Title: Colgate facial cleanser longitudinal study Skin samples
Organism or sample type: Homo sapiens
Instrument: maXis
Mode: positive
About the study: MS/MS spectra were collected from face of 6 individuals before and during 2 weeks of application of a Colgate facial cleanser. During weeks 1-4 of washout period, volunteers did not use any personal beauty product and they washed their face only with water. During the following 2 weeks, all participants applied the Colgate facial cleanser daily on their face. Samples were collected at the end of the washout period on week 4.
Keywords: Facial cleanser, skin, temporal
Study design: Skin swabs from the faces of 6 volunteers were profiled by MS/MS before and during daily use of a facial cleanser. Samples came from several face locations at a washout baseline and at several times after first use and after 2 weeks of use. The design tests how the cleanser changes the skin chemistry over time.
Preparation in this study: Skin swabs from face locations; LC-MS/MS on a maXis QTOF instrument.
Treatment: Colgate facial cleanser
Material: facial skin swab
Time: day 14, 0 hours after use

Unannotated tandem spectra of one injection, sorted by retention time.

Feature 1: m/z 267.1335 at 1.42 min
> 183.0986 100
> 250.1123 54
> 209.0551 47
> 97.9706 43
> 166.0857 43
> 219.0494 36

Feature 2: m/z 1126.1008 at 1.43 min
> 205.0959 100
> 188.0692 42
> 922.0059 26
> 206.1015 11
> 189.0746 8
> 923.0056 5

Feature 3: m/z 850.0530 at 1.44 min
> 808.0025 100
> 850.0415 44
> 809.0030 30
> 675.9871 20
> 563.9648 10
> 319.9346 6
> 328.9728 6
> 248.9145 5
> 543.9859 5
> 469.9668 5
> 236.9615 5
> 388.9844 5
> 449.9613 4
> 695.9872 4
> 678.9697 4
> 190.9512 4
> 254.9690 4
> 451.9582 4
> 184.9710 3
> 333.9996 3
> 485.1754 3
> 541.9572 3
> 247.9276 3
> 245.9391 3

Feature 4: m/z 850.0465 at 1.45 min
> 808.0054 100
> 850.0529 33
> 809.0078 13
> 675.9852 13
> 563.9688 12
> 339.9484 5
> 543.9816 5
> 245.9352 4
> 341.9511 4
> 441.9976 4
> 317.9379 3
> 583.9653 3
> 288.0016 3
> 429.9527 3

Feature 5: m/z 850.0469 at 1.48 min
> 807.9975 100
> 850.0579 48
> 675.9798 18
> 809.0200 12
> 543.9587 9
> 236.9596 9
> 451.9521 7
> 809.9960 6
> 411.9411 6
> 175.9878 5
> 432.9412 4
> 655.9730 4
> 431.9448 4
> 676.9868 4
> 230.9203 4
> 471.9671 4
> 268.9366 4
> 299.9251 4
> 693.9925 4
> 250.9050 3
> 248.9099 3
> 460.9730 3
> 468.9464 3

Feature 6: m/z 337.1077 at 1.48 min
> 279.1669 100
> 329.1945 77
> 215.9969 67
> 287.1521 64
> 318.1372 56
> 227.1748 44
> 309.1707 36

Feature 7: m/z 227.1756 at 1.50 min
> 227.1781 100
> 183.1116 79
> 209.1678 29
> 185.0929 18
> 209.1176 18
> 200.0301 17
> 116.0692 15
> 210.1478 11
> 127.0773 10
> 93.0667 10
> 86.0897 10
> 145.1207 9
> 203.0658 8
> 211.1034 7
> 209.2344 5
> 206.2104 4

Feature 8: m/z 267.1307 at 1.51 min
> 267.1321 100
> 189.0518 29
> 153.0136 23
> 164.0656 20
> 209.1182 19
> 256.9339 17
> 211.0456 17
> 166.0851 7
> 160.1101 5

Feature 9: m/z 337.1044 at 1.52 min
> 95.0604 100
> 84.0442 92
> 309.0689 89
> 205.0922 79
> 291.2287 79
> 313.1440 76
> 294.1505 73
> 86.0930 70
> 205.0707 68
> 223.1048 64
> 277.2114 59
> 271.1430 57
> 297.1468 57
> 333.1677 54
> 318.1352 25

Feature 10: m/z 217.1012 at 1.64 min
> 144.0814 100
> 199.1167 64
> 172.1331 49
> 155.1087 48
> 177.0165 43
> 183.0977 10

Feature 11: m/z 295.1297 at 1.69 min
> 278.0979 100
> 237.1232 84
> 166.0875 82
> 235.9910 59
> 255.2304 54
> 279.1393 53
> 120.0779 48
> 121.0818 48
> 182.0868 42
> 258.1569 40
> 87.0863 37
> 158.0944 37
> 293.1184 37
> 237.2377 32

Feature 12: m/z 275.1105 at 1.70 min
> 275.1121 100
> 144.0781 24
> 159.0912 21
> 258.1558 19
> 258.2456 16
> 266.0883 16
> 257.2057 15
> 195.1195 13
> 217.1037 12
> 234.1858 12
> 215.0861 11
> 165.0888 10
> 216.1202 8
> 193.0691 5

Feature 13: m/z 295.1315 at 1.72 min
> 295.1277 100
> 166.0859 79
> 120.0810 71
> 136.0747 45
> 86.0935 41
> 177.0833 30
> 182.0761 29
> 237.1198 27
> 278.1007 26
> 252.1299 25
> 293.1177 22
> 101.0642 18
> 225.0062 18
> 233.0735 17
> 232.0910 16
> 235.0933 15
> 183.0837 14
> 249.1560 14
> 293.1521 13
> 247.1238 13
> 267.0528 13
> 150.0653 13
> 164.0906 13
> 255.2198 12
> 293.2030 12
> 165.0555 11
> 219.1289 11
> 234.1352 11
> 277.0029 11
> 238.2228 11
> 279.1416 11
> 239.0852 10
> 259.2094 9
> 107.0683 7
> 273.1182 7
> 103.8719 5

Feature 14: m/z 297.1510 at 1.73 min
> 237.1206 100
> 295.1289 93
> 177.0872 73
> 166.0851 59
> 239.2446 39
> 257.2462 34
> 263.1358 25
> 84.0449 24
> 136.0724 24
> 135.8741 23
> 120.0837 23
> 232.1011 22
> 278.1057 21
> 85.0804 17
> 182.1573 17
> 107.0830 16
> 154.9398 16
> 182.0828 16
> 119.0454 15
> 185.1252 15
> 295.0106 15
> 173.0707 13
> 261.0973 13
> 268.9510 12
> 295.1984 11
> 275.2433 11
> 279.1594 10
> 279.1243 9
> 252.1210 8
> 120.9925 6
> 181.1177 4

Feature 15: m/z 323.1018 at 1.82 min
> 277.0912 100
> 323.0987 34
> 131.0832 22
> 279.0430 21
> 155.0791 19
> 245.2430 19
> 280.1801 18
> 278.0968 17
> 264.1540 16
> 199.1749 16
> 233.1538 16
> 306.2843 15
> 321.1241 14
> 197.0599 13
> 107.0501 12
> 283.2984 12
> 263.1387 11
> 251.0788 10
> 189.0661 8
> 205.1522 6
> 265.0683 6
> 275.1119 4

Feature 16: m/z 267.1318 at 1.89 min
> 239.1552 100
> 193.0856 67
> 247.1405 59
> 170.9030 49
> 265.1161 47
> 209.1331 46
> 221.0574 46
> 226.0984 46
> 265.1411 46
> 251.2347 45
> 222.1243 41
> 123.1147 38
> 227.2035 38
> 265.2484 27
> 89.0029 17

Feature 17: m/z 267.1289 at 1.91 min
> 267.1325 100
> 243.0533 15
> 139.0456 13
> 169.9112 13
> 103.0369 6
> 112.0805 2

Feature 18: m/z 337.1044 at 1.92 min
> 335.1692 100
> 247.1156 89
> 188.0921 73
> 187.1120 62
> 243.1378 62
> 221.0858 58
> 116.0717 57
> 241.0907 56
> 329.1807 52
> 183.0193 51
> 281.2051 48
> 335.2099 47
> 113.0697 46
> 279.1154 38
> 227.1952 35
> 318.1460 35
> 313.1399 34
> 231.1152 32
> 291.1247 32
> 335.1126 31
> 191.1003 16
> 319.2829 12

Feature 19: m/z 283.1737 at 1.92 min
> 136.0759 100
> 103.0760 65
> 249.2263 56
> 109.0943 51
> 177.0807 44
> 177.1088 44
> 265.1196 42
> 168.1145 40
> 233.0888 39
> 145.9553 37
> 265.2450 37
> 209.1885 34
> 240.9907 34
> 281.1108 33
> 261.2383 32
> 265.1039 31
> 260.9793 24
> 243.2276 23

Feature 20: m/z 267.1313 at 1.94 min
> 267.1300 100
> 172.1105 11
> 119.0594 11
> 110.0675 10
> 249.2226 10
> 209.1457 9
> 180.9448 9
> 248.1233 9
> 132.0811 8
> 221.0837 8
> 177.1618 8
> 207.0585 8
> 209.0761 3

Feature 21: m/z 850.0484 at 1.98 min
> 808.0040 100
> 850.0563 41
> 808.9943 11
> 543.9686 10
> 675.9905 9
> 319.9418 9
> 238.9619 7
> 810.0365 6
> 563.9820 6
> 696.9909 5
> 431.9375 5
> 258.9626 4
> 399.1892 4
> 236.9639 4
> 408.0463 4
> 564.9667 4
> 359.9407 4
> 484.0896 3
> 635.9743 3
> 685.2218 3
> 226.9127 3
> 176.9869 3
> 232.9112 3
> 340.9328 3
> 848.0334 3
> 217.9663 3
> 320.9360 3
> 359.0136 3
> 460.9946 3

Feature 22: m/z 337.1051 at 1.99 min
> 335.1633 100
> 168.0712 23
> 170.1403 20
> 262.0245 18
> 267.1371 18
> 291.0864 18
> 130.0913 18
> 319.1844 16
> 200.1155 15
> 205.0949 14
> 120.0782 14
> 276.1062 13
> 319.1620 13
> 319.1186 12
> 307.0367 11
> 317.1444 11
> 238.0586 10
> 333.2828 7

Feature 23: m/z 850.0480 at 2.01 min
> 808.0037 100
> 809.0051 35
> 850.0465 33
> 675.9901 14
> 471.9525 10
> 563.9719 10
> 299.9244 7
> 583.9620 7
> 543.9673 6
> 583.9897 6
> 655.9815 6
> 245.9360 5
> 521.0082 5
> 695.9982 4
> 431.9588 4
> 359.9502 4
> 467.1388 4
> 383.1331 4
> 254.1447 4
> 356.9259 4
> 523.9558 4
> 256.9789 4
> 317.9514 4
> 769.0031 3
> 411.9424 3
> 369.1199 3
> 810.0004 3
> 826.0919 3
> 227.9275 3
> 545.9672 3

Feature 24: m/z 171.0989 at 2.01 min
> 171.0987 100
> 148.0137 3

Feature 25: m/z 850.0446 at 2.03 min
> 808.0015 100
> 850.0486 48
> 808.9888 16
> 809.0189 14
> 675.9857 13
> 319.9295 10
> 248.9126 8
> 245.9387 8
> 339.9381 8
> 299.9285 7
> 234.9688 7
> 471.9583 7
> 289.9437 7
> 543.9621 6
> 563.9566 6
> 451.9541 5
> 810.0278 5
> 696.0076 5
> 655.9775 5
> 657.0121 5
> 282.9139 5
> 431.9640 5
> 411.9510 4
> 246.9221 4
> 346.9805 4
> 431.9387 4
> 308.1478 4
> 318.1139 4
> 523.9574 4
> 564.9366 4
> 348.9780 4
> 318.1417 4
> 583.9880 4
> 250.9164 4
> 207.9204 4
> 440.9879 4

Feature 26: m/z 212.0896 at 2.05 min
> 212.0911 100
> 193.1304 16
> 119.0855 14
> 170.0711 13
> 113.0211 11

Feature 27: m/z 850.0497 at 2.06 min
> 807.9968 100
> 850.0521 36
> 809.0011 26
> 319.9318 12
> 675.9834 12
> 299.9326 9
> 563.9688 9
> 411.9621 7
> 228.9116 6
> 543.9536 6
> 401.9865 5
> 234.9615 5
> 388.9937 5
> 339.9443 5
> 810.0153 5
> 583.9575 5
> 489.2462 4
> 593.9739 4
> 789.9921 4
> 655.9929 4
> 359.9546 4
> 345.1390 4
> 412.1330 4
> 733.1503 3
> 245.9355 3
> 636.0126 3
> 460.9684 3
> 655.9621 3
> 676.9794 3
> 258.1401 3
> 695.9775 3

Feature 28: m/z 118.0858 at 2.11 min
> 118.0869 100
> 91.0536 4

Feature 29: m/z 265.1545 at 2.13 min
> 93.0727 100
> 76.0405 79
> 117.0756 75
> 167.0859 71
> 118.0863 68
> 228.1470 62
> 177.1039 61
> 149.0568 59
> 183.0740 58
> 219.0794 58
> 130.0459 55
> 165.1056 53
> 259.1036 53
> 243.0983 50
> 116.0659 47
> 205.0753 42
> 183.1153 40
> 166.0954 34
> 193.0895 32
> 247.1127 29
> 102.0500 28

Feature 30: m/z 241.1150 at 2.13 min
> 181.0835 100
> 197.1300 18
> 209.0977 17
> 163.0771 16
> 109.0592 14
> 241.1181 12
> 239.1515 10
> 205.1949 9
> 183.1149 8
> 144.1021 8
> 182.0774 8
> 151.1523 7
> 123.1163 6
> 223.1209 5
> 223.2133 5

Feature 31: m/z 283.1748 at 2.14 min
> 133.0874 100
> 243.2328 70
> 225.1133 64
> 195.1250 54
> 177.1104 48
> 243.1319 47
> 143.1065 46
> 221.2324 45
> 237.1510 43
> 168.1450 40
> 220.1006 38
> 267.1737 38
> 184.1369 35
> 125.0878 35
> 201.1277 35
> 214.1884 33
> 239.1496 33
> 266.1192 33
> 179.0661 32
> 265.2576 31
> 138.1344 30
> 263.9688 28
> 173.0936 28
> 81.0642 27
> 120.0861 27
> 223.0995 27
> 226.1246 26
> 222.0452 25
> 181.1229 25
> 212.1130 24
> 173.0538 21

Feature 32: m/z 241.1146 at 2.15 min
> 181.0825 100
> 197.1306 47
> 125.0964 27
> 201.2076 23
> 200.2044 19
> 121.0969 18
> 223.2191 17
> 106.0371 17
> 157.1241 17
> 223.1581 16
> 85.0659 16
> 163.1518 13
> 205.0816 13
> 84.0338 12
> 234.0641 11
> 223.0946 11
> 195.0657 9

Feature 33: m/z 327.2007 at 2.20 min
> 327.2011 100
> 325.1606 31
> 213.1634 26
> 120.0845 24
> 148.0598 21
> 165.0870 20
> 283.1859 20
> 215.1457 18
> 89.0583 17
> 104.0541 17
> 229.1174 17
> 158.1047 17
> 286.2943 16
> 311.1335 16
> 121.1004 16
> 233.0330 15
> 110.0667 14
> 325.2152 14
> 224.1696 13
> 183.1079 13
> 214.1157 13
> 129.1030 12
> 309.1826 12
> 133.0855 12
> 170.0397 12
> 232.0873 12
> 279.1199 12
> 195.0811 10
> 136.0774 9
> 282.1252 9
> 195.1032 8

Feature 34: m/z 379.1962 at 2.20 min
> 379.1927 100
> 229.1477 7
> 338.1602 7
> 333.1735 7
> 201.1210 6
> 226.1552 6
> 215.1355 6
> 317.1662 6
> 120.0654 6
> 321.0917 6
> 277.0833 5
> 203.9684 5
> 225.0992 5
> 236.0926 5
> 313.1429 5
> 324.8438 5
> 295.1033 5
> 216.1098 5
> 335.1456 5
> 173.0696 4
> 319.1565 4
> 265.0983 4
> 326.1731 4
> 360.1582 4
> 361.1805 4
> 247.1040 4
> 275.1071 4
> 182.0767 3
> 329.1929 3
> 377.1688 3
> 283.0447 3
> 364.2181 3
> 181.0996 3
> 316.1979 2

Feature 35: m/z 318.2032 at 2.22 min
> 187.1067 100
> 159.1097 44
> 209.0780 21
> 194.0527 16
> 316.2106 14
> 225.0122 12
> 315.1833 10
> 281.1065 10
> 165.0870 9
> 109.1013 9
> 205.1193 9
> 178.0645 9
> 189.1198 9
> 251.0831 9
> 147.0835 8
> 193.0534 8
> 177.0373 8
> 303.1718 8
> 309.6697 8
> 132.1022 8
> 195.0729 8
> 232.1826 7
> 176.0433 7
> 210.1216 7
> 219.1043 7
> 194.0962 7
> 301.1810 7
> 201.1095 6
> 300.1891 6
> 171.1013 6
> 288.1995 6
> 179.0386 6
> 225.1056 6
> 163.0400 6
> 173.1133 6
> 272.1262 6

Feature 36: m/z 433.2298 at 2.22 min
> 302.1328 100
> 284.1207 46
> 433.2269 25
> 431.2646 22
> 415.2490 22
> 285.1263 20
> 303.1360 19
> 231.1691 17
> 278.1751 15
> 133.0859 14
> 304.1477 12
> 263.1385 10
> 221.1237 10
> 307.2116 10
> 111.0749 10
> 197.0862 10
> 181.1031 9
> 182.9889 9
> 290.1370 9
> 232.1742 9
> 400.6552 9
> 184.0762 9
> 220.1190 9
> 185.0497 8
> 243.1347 8
> 337.0835 8
> 245.1216 8
> 299.0914 8
> 205.0607 7
> 147.1026 7
> 104.0520 7
> 256.1250 7
> 426.2352 7
> 257.1358 6
> 325.2066 6
> 132.0988 6

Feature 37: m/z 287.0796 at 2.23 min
> 177.0657 100
> 281.0866 23
> 185.0773 21
> 178.1376 19
> 188.0742 19
> 137.1282 18
> 203.1086 18
> 121.0671 16
> 225.1139 15
> 242.1660 15
> 193.0810 15
> 263.0032 15
> 234.9787 15
> 139.0850 14
> 178.0645 14
> 285.0977 14
> 165.0855 13
> 189.1219 13
> 121.0874 12
> 251.0510 12
> 241.0825 12
> 259.0557 12
> 209.1250 11
> 226.1742 11
> 285.1718 11
> 227.0244 10
> 285.2694 10
> 266.1158 8
> 285.1985 4

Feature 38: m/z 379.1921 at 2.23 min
> 379.1940 100
> 319.1674 17
> 321.1770 14
> 89.0548 13
> 204.1194 13
> 129.1017 11
> 166.0510 10
> 356.0037 10
> 165.1304 10
> 201.1254 10
> 343.1751 9
> 186.1227 9
> 261.1509 9
> 241.1356 8
> 205.1249 8
> 344.1623 8
> 300.1265 7
> 377.1338 7
> 363.2015 7
> 153.0686 7
> 332.0677 6
> 298.1539 6
> 355.1894 6
> 374.2036 6
> 239.0439 5
> 357.2065 4
> 333.1507 4
> 341.1622 3

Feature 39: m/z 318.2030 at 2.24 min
> 187.1102 100
> 159.1115 63
> 281.1012 42
> 263.0971 38
> 209.0798 37
> 299.2215 34
> 210.0807 31
> 201.1241 27
> 273.0747 26
> 193.0554 26
> 316.2126 26
> 261.1935 23
> 251.0891 22
> 299.1103 21
> 220.1408 21
> 86.0998 20
> 89.0606 19
> 188.1221 19
> 195.0677 19
> 108.0899 17
> 143.1050 17
> 102.0521 17
> 128.1020 17
> 235.0992 17
> 239.0918 16
> 270.1736 16
> 167.0796 16
> 179.0405 16
> 197.0846 16
> 260.1592 15
> 283.1134 15
> 201.0685 15
> 213.1450 14
> 271.1061 14
> 186.1252 14
> 260.1422 14

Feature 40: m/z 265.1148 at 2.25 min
> 249.1053 100
> 149.0936 87
> 191.0804 86
> 76.0458 85
> 86.0917 83
> 182.0159 74
> 128.1054 69
> 185.0708 58
> 182.0751 57
> 223.0345 54
> 162.1011 50
> 165.0499 50
> 224.1118 41
> 257.1659 40
> 239.2329 38
> 167.0899 36
> 221.1492 23
> 205.2357 20
> 209.7540 17
